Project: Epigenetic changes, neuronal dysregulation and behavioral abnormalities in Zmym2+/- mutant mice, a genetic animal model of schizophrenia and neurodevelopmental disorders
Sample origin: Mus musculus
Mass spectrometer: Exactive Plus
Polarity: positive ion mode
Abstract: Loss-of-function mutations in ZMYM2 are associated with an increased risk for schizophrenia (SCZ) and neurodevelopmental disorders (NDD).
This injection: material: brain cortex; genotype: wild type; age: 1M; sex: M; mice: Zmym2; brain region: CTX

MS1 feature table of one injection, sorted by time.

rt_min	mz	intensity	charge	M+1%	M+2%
4.96	434.312	1.2e5	-	-	-
4.97	357.300	2.2e5	1	21	-
4.97	346.296	1.7e5	1	19	-
4.97	329.269	1.7e5	1	20	-
4.97	451.149	9.9e4	-	-	-
4.97	498.257	7.2e4	-	-	-
4.97	369.384	1.7e5	1	24	-
4.97	402.216	9.8e4	-	-	-
4.97	372.290	9.2e4	1	34	-
4.98	295.264	1.3e5	-	-	-
4.98	325.274	9.2e4	-	-	-
4.98	352.282	8.6e4	-	-	-
4.98	384.384	1.1e5	-	-	-
4.98	464.359	2.9e5	-	-	-
4.99	351.251	3.1e5	1	21	-
4.99	344.353	2.9e5	1	22	-
4.99	315.253	2.1e5	1	27	-
4.99	546.357	1.9e5	1	42	-
4.99	280.264	1.3e5	-	-	-
5.00	544.338	3.9e5	1	31	-
5.00	470.384	2.0e5	1	32	-
5.00	270.316	1.2e5	-	-	-
5.00	409.332	1.1e5	1	32	-
5.00	465.362	8.0e4	-	-	-
5.01	430.390	4.9e5	1	33	-
5.01	344.316	1.6e5	-	-	-
5.01	366.298	1.4e5	1	24	-
5.02	480.309	5.1e5	1	29	-
5.02	400.379	3.1e5	1	28	-
5.02	223.064	1.4e5	-	-	-
5.03	450.322	3.1e5	1	29	-
5.03	455.277	1.1e5	1	33	-
5.03	225.221	7.6e4	-	-	-
5.03	425.288	7.4e5	1	21	3
5.03	299.258	7.0e5	1	22	-
5.03	461.359	7.0e5	1	23	-
5.03	552.334	5.2e5	1	34	-
5.03	434.348	3.2e5	1	27	-
5.03	355.225	2.9e5	1	18	-
5.03	334.295	1.7e5	1	20	-
5.03	702.537	8.8e4	-	-	-
5.04	433.295	2.9e5	1	29	-
5.04	348.311	1.2e5	1	31	-
5.05	425.266	3.9e5	1	33	-
5.05	614.484	1.6e5	1	30	-
5.05	658.511	1.1e5	1	35	-
5.05	490.338	7.2e4	-	-	-
5.06	526.432	3.6e5	-	-	-
5.06	336.326	1.5e5	1	23	-
5.06	376.319	1.4e5	-	-	-
5.06	438.289	1.2e5	-	-	-
5.06	311.295	9.0e4	-	-	-
5.06	379.284	2.5e5	1	25	-
5.06	570.458	2.4e5	1	30	-
5.06	236.084	8.6e4	-	-	-
5.07	443.244	1.3e5	1	31	-
5.07	417.241	1.0e5	1	34	-
5.07	314.277	9.7e4	-	-	-
5.07	396.310	9.4e4	-	-	-
5.07	338.342	9.0e4	-	-	-
5.07	330.300	1.4e5	1	28	-
5.08	367.321	1.2e5	-	-	-
5.08	416.338	1.0e5	-	-	-
5.08	267.230	8.0e4	-	-	-
5.09	372.348	9.2e4	1	24	-
5.09	399.311	8.3e4	-	-	-
5.09	374.363	6.2e5	1	22	-
5.09	510.356	3.9e5	1	29	7
5.10	309.279	1.1e5	-	-	-
5.10	372.384	1.0e5	1	28	-
5.10	322.272	5.3e5	-	-	-
5.10	358.332	1.1e5	1	23	-
5.11	349.271	1.8e5	1	22	-
5.11	403.128	9.6e4	-	-	-
5.11	527.435	1.1e5	-	-	-
5.11	342.309	8.5e4	-	-	-
5.12	438.379	6.1e5	1	26	-
5.12	482.406	5.9e5	1	25	-
5.12	394.353	4.3e5	1	22	-
5.12	350.327	3.1e5	1	20	-
5.12	311.256	3.0e5	1	18	-
5.12	327.290	2.7e5	-	-	-
5.12	289.274	2.6e5	1	17	-
5.12	333.300	2.6e5	1	18	-
5.12	369.300	2.2e5	1	17	-
5.12	572.372	1.8e5	1	37	-
5.12	377.326	1.6e5	-	-	-
5.12	487.304	1.3e5	1	33	-
5.12	323.275	1.1e5	-	-	-
5.12	468.405	1.1e5	1	28	-
5.12	388.394	9.4e4	1	29	-
5.12	377.267	1.7e5	-	-	-
5.12	388.342	1.6e5	1	28	-
5.12	384.320	1.2e5	-	-	-
5.12	306.300	7.4e4	-	-	-
5.13	476.395	2.1e5	1	30	-
5.13	386.326	8.7e4	-	-	-
5.13	520.422	8.5e4	-	-	-
5.13	629.316	8.4e4	-	-	-
5.13	282.279	7.8e4	-	-	-
5.14	480.309	6.0e5	1	29	5
5.14	530.325	5.8e5	1	33	-
5.14	365.305	2.2e5	1	28	-
5.14	405.298	1.8e5	1	25	-
5.14	348.275	1.0e5	-	-	-
5.14	383.316	4.5e5	-	-	-
5.14	432.369	3.3e5	1	27	-
5.14	347.295	1.0e5	-	-	-
5.14	552.307	7.3e4	-	-	-
5.14	502.291	7.3e4	-	-	-
5.15	491.329	3.8e5	1	29	-
5.16	469.346	9.9e4	-	-	-
5.16	302.938	9.8e4	-	-	-
5.16	287.306	7.4e4	-	-	-
5.17	341.305	3.7e5	-	-	-
5.17	354.337	1.5e5	1	18	-
5.17	376.319	9.1e4	-	-	-
5.17	494.173	8.9e4	1	48	-
5.18	480.158	3.4e5	1	37	19
5.18	223.064	2.2e5	-	-	-
5.18	457.293	1.5e5	-	-	-
5.18	463.131	6.0e5	1	38	24
5.18	297.083	2.4e5	-	-	-
5.18	445.120	2.1e5	1	36	27
5.18	385.379	1.6e5	1	29	-
5.18	435.310	1.1e5	-	-	-
5.20	352.321	7.9e4	-	-	-
5.21	427.304	1.6e5	1	25	-
5.22	270.279	1.8e5	1	20	-
5.23	683.544	4.3e5	1	40	9
5.23	617.315	1.1e5	1	37	-
5.23	679.419	8.8e4	1	38	-
5.23	441.298	7.9e4	-	-	-
5.23	349.238	2.0e5	-	-	-
5.24	480.346	1.3e5	1	34	-
5.24	568.355	9.9e4	-	-	-
5.24	374.327	9.7e4	-	-	-
5.24	357.300	2.2e5	1	18	-
5.25	371.220	7.9e4	-	-	-
5.26	365.267	2.4e5	1	25	-
5.26	371.316	2.2e5	1	24	-
5.26	360.311	2.2e5	-	-	-
5.26	343.284	1.8e5	-	-	-
5.26	311.256	2.2e5	1	20	-
5.26	329.194	1.2e5	-	-	-
5.26	236.059	8.6e4	-	-	-
5.26	335.293	7.8e4	-	-	-
5.27	337.271	5.2e5	1	18	-
5.27	347.315	1.0e5	-	-	-
5.28	346.332	1.1e5	-	-	-
5.29	433.329	7.9e4	-	-	-
5.29	438.298	6.7e5	-	-	-
5.29	385.346	2.8e5	-	-	-
5.29	548.371	2.7e5	-	-	-
5.29	367.335	2.6e5	-	-	-
5.29	506.232	1.5e5	-	-	-
5.29	605.033	1.2e5	-	-	-
5.29	327.309	9.1e4	-	-	-
5.29	499.419	8.8e4	-	-	-
5.29	447.345	8.0e4	-	-	-
5.29	451.341	7.1e4	-	-	-
5.30	432.226	2.8e5	-	-	-
5.30	482.360	2.3e5	-	-	-
5.30	512.431	2.2e5	-	-	-
5.30	442.389	1.9e5	-	-	-
5.30	598.468	1.6e5	-	-	-
5.30	363.253	1.5e5	-	-	-
5.30	265.252	1.4e5	-	-	-
5.30	500.214	1.4e5	-	-	-
5.30	584.452	1.3e5	-	-	-
5.30	542.442	1.3e5	-	-	-
5.30	626.500	1.0e5	-	-	-
5.30	481.389	9.3e4	-	-	-
5.30	429.253	7.3e5	-	-	-
5.30	465.279	3.4e5	-	-	-
5.30	270.279	2.1e5	-	-	-
5.30	430.353	1.3e5	-	-	-
5.31	422.256	2.9e5	-	-	-
5.31	847.480	2.5e5	-	-	-
5.31	419.315	3.4e5	-	-	-
5.31	392.288	3.4e5	-	-	-
5.32	759.529	6.6e5	-	-	-
5.32	364.333	5.2e5	-	-	-
5.33	989.565	7.3e5	-	-	-
5.33	685.576	6.2e5	-	-	-
5.33	289.274	3.7e5	-	-	-
5.34	680.535	5.5e5	-	-	-
5.34	760.533	4.0e5	-	-	-
5.34	668.348	3.2e5	-	-	-
5.35	374.307	6.0e5	-	-	-
5.35	768.522	3.2e5	-	-	-
5.35	714.515	5.7e5	-	-	-
5.36	483.225	3.5e5	-	-	-
5.37	356.353	2.4e5	-	-	-
5.37	340.394	4.6e5	-	-	-
5.37	433.295	1.8e5	-	-	-
5.38	524.372	2.8e5	-	-	-
5.38	363.288	2.8e5	-	-	-
5.38	256.264	2.1e5	-	-	-
5.38	444.369	2.1e5	-	-	-
